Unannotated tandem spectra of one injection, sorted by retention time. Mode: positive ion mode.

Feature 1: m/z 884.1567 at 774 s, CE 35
M/Z	Rel. Int.
95.0855	15
265.7630	15
366.2109	14
530.5059	15
577.5191	23
578.5239	39
579.5259	59
600.5072	43
601.5087	53
605.5446	31
625.5187	37
626.5233	100
627.5244	25

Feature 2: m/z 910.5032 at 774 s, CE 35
M/Z	Rel. Int.
95.0858	52
116.9086	45
121.1010	38
133.0860	100
152.9152	41
192.9956	49
285.0522	56
548.6511	67
604.5361	86
605.5447	77
620.0871	73
812.3029	59

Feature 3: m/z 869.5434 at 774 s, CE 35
M/Z	Rel. Int.
108.0382	48
109.0706	61
164.1945	81
175.8899	88
272.2391	85
298.3551	84
305.0265	81
424.6855	83
493.8533	86
547.2595	83
614.7540	100
716.5811	92

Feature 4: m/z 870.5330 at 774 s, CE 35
M/Z	Rel. Int.
97.1328	69
97.9727	77
103.1190	82
126.1380	100

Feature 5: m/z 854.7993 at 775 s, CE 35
M/Z	Rel. Int.
95.0854	11
96.0888	4
97.1012	2
98.1046	2
104.9405	2
109.1010	5
113.9973	2
121.1009	2
123.1165	3
130.1174	2
136.1200	2
145.9474	2
182.1826	2
187.1080	2
222.1687	3
267.2592	3
332.3234	3
469.7806	3
474.5789	3
483.7238	3
534.0187	3
551.4992	7
552.5055	20
553.5111	40
554.5138	51
555.5165	32
577.5181	5
578.5242	23
579.5264	73
580.5295	100
581.5328	64
614.9957	3

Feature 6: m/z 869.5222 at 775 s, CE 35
M/Z	Rel. Int.
95.0857	44
96.8979	29
107.0856	47
109.1010	50
114.1064	49
115.9065	41
118.1095	44
122.0654	45
138.8410	52
277.2170	100
294.2036	68
351.2552	68
442.1915	62
507.9104	64
566.5589	59
575.5018	91
587.4691	93
602.8941	66
615.4969	87
695.9124	67

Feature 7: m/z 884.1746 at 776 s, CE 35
M/Z	Rel. Int.
93.0699	26
95.0856	59
109.1011	37
135.1169	38
145.0580	26
147.1164	26
227.2022	29
297.8044	29
560.4773	28
578.5228	99
579.5265	54
599.5040	40
600.5060	89
601.5092	74
604.5393	49
605.5431	32
625.5149	31
626.5237	100
627.5236	74

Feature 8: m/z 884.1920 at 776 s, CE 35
M/Z	Rel. Int.
95.0855	50
109.1012	38
215.9767	29
229.1910	25
250.2006	27
339.2895	31
419.0026	28
578.5229	62
579.5262	54
599.5005	51
600.5049	81
601.5096	88
605.5397	65
625.5203	60
626.5220	100
627.5250	66
747.5252	27
778.1823	26
793.4742	28

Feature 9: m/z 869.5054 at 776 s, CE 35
M/Z	Rel. Int.
91.1276	34
95.0857	55
118.1093	43
120.8490	43
121.9028	51
177.8896	69
196.1585	68
277.2165	75
354.0054	74
587.4675	100
605.9426	70
613.4833	77
804.4904	71

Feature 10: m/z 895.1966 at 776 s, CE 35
M/Z	Rel. Int.
95.0854	58
103.9572	34
122.8556	43
180.8214	46
265.8084	60
269.9842	62
274.2883	60
308.8016	62
404.8212	64
443.0070	66
456.4438	60
549.3137	61
577.5178	100
578.5221	69
614.4769	69
643.0340	70
645.0961	60

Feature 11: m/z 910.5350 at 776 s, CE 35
M/Z	Rel. Int.
97.8542	19
113.9862	22
114.8992	23
120.0621	24
124.0003	24
133.0861	100
151.9175	29
175.0974	32
177.1118	51
185.2179	28
195.8706	32
221.1394	44
312.1132	36
561.5234	51
626.5223	79
627.5244	74
887.9757	38

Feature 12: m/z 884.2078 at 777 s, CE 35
M/Z	Rel. Int.
95.0855	20
241.0602	20
325.8979	20
340.2957	19
433.2400	22
578.5228	59
579.5265	68
600.5067	72
601.5088	44
605.5430	29
625.5179	32
626.5233	100
627.5267	36
684.8993	23

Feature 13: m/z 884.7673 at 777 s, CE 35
M/Z	Rel. Int.
113.9727	2
119.0581	3
120.9711	2
142.8668	2
155.8071	2
227.2011	3
229.1828	2
299.9335	3
344.8984	3
399.9001	3
587.4653	3
609.6902	3
884.7681	100

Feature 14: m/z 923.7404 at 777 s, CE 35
M/Z	Rel. Int.
109.0973	4
113.1148	5
120.8889	4
133.0859	22
143.0651	5
156.9018	6
177.1121	11
194.1367	6
329.9552	6
497.3840	7
700.4658	8
809.9335	7
815.0540	7
835.6874	7
855.7416	51
923.7479	100

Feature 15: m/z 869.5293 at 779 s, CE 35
M/Z	Rel. Int.
133.0172	58
199.9503	71
201.1015	65
297.0410	79
383.8034	83
441.0218	74
640.3257	100

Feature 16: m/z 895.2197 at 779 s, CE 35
M/Z	Rel. Int.
132.0484	63
151.9388	61
152.8526	61
261.8192	90
312.2900	82
320.3256	79
345.1305	89
414.4128	83
443.5371	100
477.1203	88
669.0745	87
691.8579	89

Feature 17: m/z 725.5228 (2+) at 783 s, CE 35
M/Z	Rel. Int.
124.0806	5
133.0860	100
158.6463	5
173.4549	37
173.4646	40
175.0970	6
177.1124	45
192.8262	5
199.1257	13
200.6126	5
221.1386	27
229.6517	7
250.3699	5
259.7040	6
265.1650	9
266.6599	5
276.3857	5
283.1758	8
309.1900	7
327.2025	5
341.3431	18
385.3710	9
397.2428	8
407.6000	7
526.9192	6
717.0108	8
717.5110	10
725.5253	13
828.5145	11
916.5717	10
960.5941	10
1004.6250	10
1036.7767	7
1081.8060	6
1125.8269	7
1212.8856	8

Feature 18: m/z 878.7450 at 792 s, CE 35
M/Z	Rel. Int.
95.0855	14
97.9500	7
102.9019	8
103.8953	9
129.8411	14
134.1361	10
142.1616	14
165.1037	12
172.1306	11
183.1928	11
185.1108	14
201.9543	14
335.9701	16
433.4431	15
507.1108	15
577.5183	36
578.5239	85
579.5276	100
604.5389	41
605.5439	60
623.4875	15

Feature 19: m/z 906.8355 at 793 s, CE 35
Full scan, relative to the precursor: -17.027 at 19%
M/Z	Rel. Int.
115.0263	37
123.9117	52
137.8548	48
153.1075	56
207.1163	57
288.8311	75
296.3637	67
356.6734	63
427.7503	67
605.5439	86
606.5565	100
615.5021	73
777.7515	64

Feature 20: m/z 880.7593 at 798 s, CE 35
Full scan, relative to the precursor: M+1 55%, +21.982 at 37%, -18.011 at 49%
M/Z	Rel. Int.
95.0856	94
97.9983	27
110.1049	33
210.0551	43
221.7909	45
475.1645	53
549.4896	66
550.4901	55
552.5116	76
574.4913	100
577.5223	59
578.5248	88
579.5245	75
607.5593	66
608.5563	66
699.6516	50

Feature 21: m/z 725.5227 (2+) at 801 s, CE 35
M/Z	Rel. Int.
133.0861	90
139.3120	15
141.1221	13
147.3359	19
147.3456	28
147.3553	54
147.3660	28
147.3752	21
147.3870	18
150.3534	13
164.5782	16
173.4626	100
177.1124	47
221.1393	16
253.4109	15
329.1808	17
428.5961	18
725.5223	18
793.8218	18
1361.8577	20

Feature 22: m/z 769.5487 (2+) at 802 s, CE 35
M/Z	Rel. Int.
131.0704	9
133.0860	100
138.9965	5
140.7708	5
152.9050	5
154.3465	6
161.1171	7
173.4547	45
173.4641	72
177.1124	50
191.6816	8
199.1258	18
213.1126	7
221.1387	20
225.5568	8
226.9495	7
229.6516	6
242.0812	7
243.1512	11
265.1654	8
277.2807	6
283.1762	8
286.7591	7
341.3439	15
353.2201	8
385.3702	11
397.2430	9
423.4058	7
564.4709	8
699.9897	9
761.5389	9
769.5464	25
868.1880	8
1124.8232	8

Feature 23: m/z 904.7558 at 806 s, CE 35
M/Z	Rel. Int.
93.0698	2
95.0855	7
97.1012	3
107.0855	2
109.1012	5
111.1169	2
121.1012	4
123.1168	2
135.1168	3
137.1329	1
149.1327	2
163.1485	1
265.2531	5
339.2908	2
341.3059	1
575.5034	2
577.5200	3
603.5363	60
605.5516	100
605.6108	1
607.5677	3
631.5662	3

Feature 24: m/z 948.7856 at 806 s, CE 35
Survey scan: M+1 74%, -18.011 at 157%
M/Z	Rel. Int.
95.0856	100
97.1012	39
106.9251	37
107.0859	68
109.1013	76
121.1012	93
135.1167	75
160.8709	43
160.9999	43
206.2168	46
238.8466	52
275.2005	61
277.2167	68
291.9411	55
339.2924	69
369.3948	60
410.9247	59
495.2563	72
531.4025	65
577.5189	69
603.5350	86
613.4824	66
615.4969	88
617.5142	79
619.5320	63
631.4952	82
710.8086	68
879.7382	65

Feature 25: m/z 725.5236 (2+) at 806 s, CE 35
M/Z	Rel. Int.
126.9981	5
131.0704	6
133.0860	75
138.3730	5
153.8483	6
155.0993	8
173.4611	100
173.7695	6
177.1123	38
199.1257	7
221.1385	26
229.9559	6
246.1860	8
253.8533	6
327.7408	7
385.3687	8
437.5276	7
446.5832	8
725.5206	9
990.5480	9
1124.8285	12

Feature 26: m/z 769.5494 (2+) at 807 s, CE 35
M/Z	Rel. Int.
133.0860	75
142.0374	12
144.8775	14
147.3120	16
147.3395	18
147.3502	44
147.3601	44
147.3707	22
147.3803	17
147.3898	14
150.7219	12
152.7429	12
168.6988	14
173.4571	100
173.4662	32
177.1124	34
179.9904	14
221.1388	36
236.7621	18
243.2077	16
256.0505	17
274.0695	22
274.3279	17
283.8835	16
401.4655	20
470.3572	22
532.4489	19
718.1622	18
761.5364	18
980.4953	18
1096.9362	19
1113.6638	21
1114.3069	19
1396.6763	22

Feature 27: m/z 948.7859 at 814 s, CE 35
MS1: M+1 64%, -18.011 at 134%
M/Z	Rel. Int.
95.0854	61
100.0568	29
173.0977	41
222.0190	43
259.9885	45
275.1104	55
277.2177	71
292.2243	52
420.6911	53
448.8739	48
461.5549	51
603.5343	81
608.9490	54
615.4975	79
631.4934	100
875.0533	57

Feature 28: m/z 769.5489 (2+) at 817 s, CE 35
M/Z	Rel. Int.
131.0705	5
133.0860	91
135.9609	5
157.3720	5
173.4585	100
175.0964	6
177.1123	38
177.9942	6
196.1244	7
198.2567	6
199.0951	7
199.1254	10
219.0325	7
221.1385	17
229.6518	8
243.1535	7
255.8673	6
309.1917	10
341.3424	16
421.4272	6
496.3766	8
496.4464	12
760.4720	9
1004.6343	10
1043.3434	7
1057.9552	7
1125.8258	9
1212.8695	7
1300.9286	12

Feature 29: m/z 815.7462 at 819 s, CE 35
M/Z	Rel. Int.
89.0597	1
98.9841	2
125.0000	7
133.0860	1
181.8543	1
184.0737	100
185.0773	2
238.9161	1
400.3644	1
504.9539	1
792.9786	1
815.7490	12

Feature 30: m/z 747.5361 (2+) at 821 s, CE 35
M/Z	Rel. Int.
127.0329	5
129.0285	5
130.6675	5
133.0862	58
134.2966	6
149.0525	7
173.4592	100
177.1125	29
191.6367	7
199.1253	8
221.1388	14
262.6930	7
288.4802	6
353.2182	13
354.8667	7
363.9721	7
542.8129	7
888.8673	9
1081.4801	9
1213.8743	8
1282.4955	8

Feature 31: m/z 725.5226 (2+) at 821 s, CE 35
M/Z	Rel. Int.
129.5359	4
133.0860	31
148.0647	5
173.4615	100
177.1124	17
184.5486	5
192.1601	5
209.0872	5
221.1392	13
255.9176	6
259.4513	6
272.8583	7
281.8401	6
299.0356	6
330.6513	6
341.3438	8
415.1246	6
470.0320	7
470.7216	7
553.0727	7
725.5253	15
1093.6667	8
1101.0094	7
1212.8932	8
1329.9823	8
1394.2157	7

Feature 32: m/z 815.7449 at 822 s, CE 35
M/Z	Rel. Int.
89.0598	2
103.8511	1
118.1509	1
121.0761	1
125.0000	5
133.0862	2
143.9388	1
184.0737	100
185.0777	2
186.8216	2
216.0077	2
296.0295	2
299.6944	2
300.2010	2
385.1181	2
454.4671	2
775.7079	2
815.7515	21

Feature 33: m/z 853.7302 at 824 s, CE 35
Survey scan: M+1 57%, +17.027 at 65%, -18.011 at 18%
M/Z	Rel. Int.
93.0700	3
95.0857	6
103.9550	3
109.1015	3
121.9164	3
154.8407	3
202.2348	4
304.6855	4
551.5101	4
552.5096	7
571.4730	7
579.5266	7
580.5364	7
602.5236	4
692.9336	4
853.7272	100

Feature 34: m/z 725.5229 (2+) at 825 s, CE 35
M/Z	Rel. Int.
133.0860	56
134.5415	11
140.1825	11
147.3452	15
147.3553	45
147.3654	30
147.3743	11
147.3855	14
148.5867	13
168.6319	10
173.4610	100
177.1123	38
191.3355	13
213.4994	13
216.8612	12
221.1387	12
226.0184	14
239.8586	12
842.6592	16
961.6080	14

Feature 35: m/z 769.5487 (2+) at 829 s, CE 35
M/Z	Rel. Int.
133.0860	54
133.5737	5
135.0161	5
139.3798	5
140.0046	6
140.8543	5
159.0980	5
173.4594	100
177.1124	25
181.1994	6
197.5497	6
221.1384	8
287.4097	7
381.4480	6
540.7069	7
558.0344	7
769.5396	11
1040.8007	7
1300.9163	9

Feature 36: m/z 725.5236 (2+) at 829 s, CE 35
M/Z	Rel. Int.
133.0861	45
134.0894	14
140.2247	6
155.0998	6
173.4570	100
173.4665	29
175.0967	7
177.1124	22
190.5258	7
199.1255	9
201.1853	7
289.0009	8
341.3436	9
363.6855	9
427.3062	15
453.3583	14
470.3127	9
577.5197	34
716.9513	9
834.4479	9
1315.1790	10
1419.9368	8

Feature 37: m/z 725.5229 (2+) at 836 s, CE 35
M/Z	Rel. Int.
126.4009	9
133.0860	88
133.4389	11
144.8902	9
147.5894	10
149.0005	10
152.7895	9
155.6682	10
173.4545	65
173.4641	100
177.1125	46
193.6040	11
195.5593	12
197.2521	11
265.1656	14
299.9699	12
308.4084	11
353.2188	12
401.9134	13
417.0699	12
1050.6721	13
1124.8278	13

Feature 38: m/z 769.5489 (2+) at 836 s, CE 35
M/Z	Rel. Int.
133.0860	86
150.0375	6
173.4620	100
177.1124	39
180.4853	6
199.1254	14
221.1387	24
238.3463	9
310.9540	9
341.3421	13
516.1813	9
627.6635	10
1258.0862	9
1495.5266	9

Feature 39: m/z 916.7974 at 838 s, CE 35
M/Z	Rel. Int.
94.9272	35
118.1107	41
121.0197	46
121.1020	44
131.8952	47
191.2434	54
206.0250	61
230.2858	65
337.7014	67
370.6799	60
519.6674	71
577.5175	100
766.1342	63
911.4562	73
911.5613	66

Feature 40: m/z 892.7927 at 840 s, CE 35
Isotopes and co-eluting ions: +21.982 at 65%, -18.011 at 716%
M/Z	Rel. Int.
94.1198	41
107.0900	59
109.0336	58
109.1013	58
118.1146	66
119.8463	53
154.9211	73
167.0294	65
279.2522	79
326.8993	93
395.7168	79
472.9994	86
602.5229	100

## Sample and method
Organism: Homo sapiens
Instrument: Obitrap ID-X Tribrid
Study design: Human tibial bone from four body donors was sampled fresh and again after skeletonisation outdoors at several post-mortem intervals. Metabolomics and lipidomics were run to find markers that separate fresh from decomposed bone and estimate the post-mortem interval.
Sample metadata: time: 2-10 days (fresh, pre-placement); material: tibial bone; method: reversed-phase C18, positive ESI, lipidomics; clinical group: deceased body donor; decomposition stage: Fresh
Project: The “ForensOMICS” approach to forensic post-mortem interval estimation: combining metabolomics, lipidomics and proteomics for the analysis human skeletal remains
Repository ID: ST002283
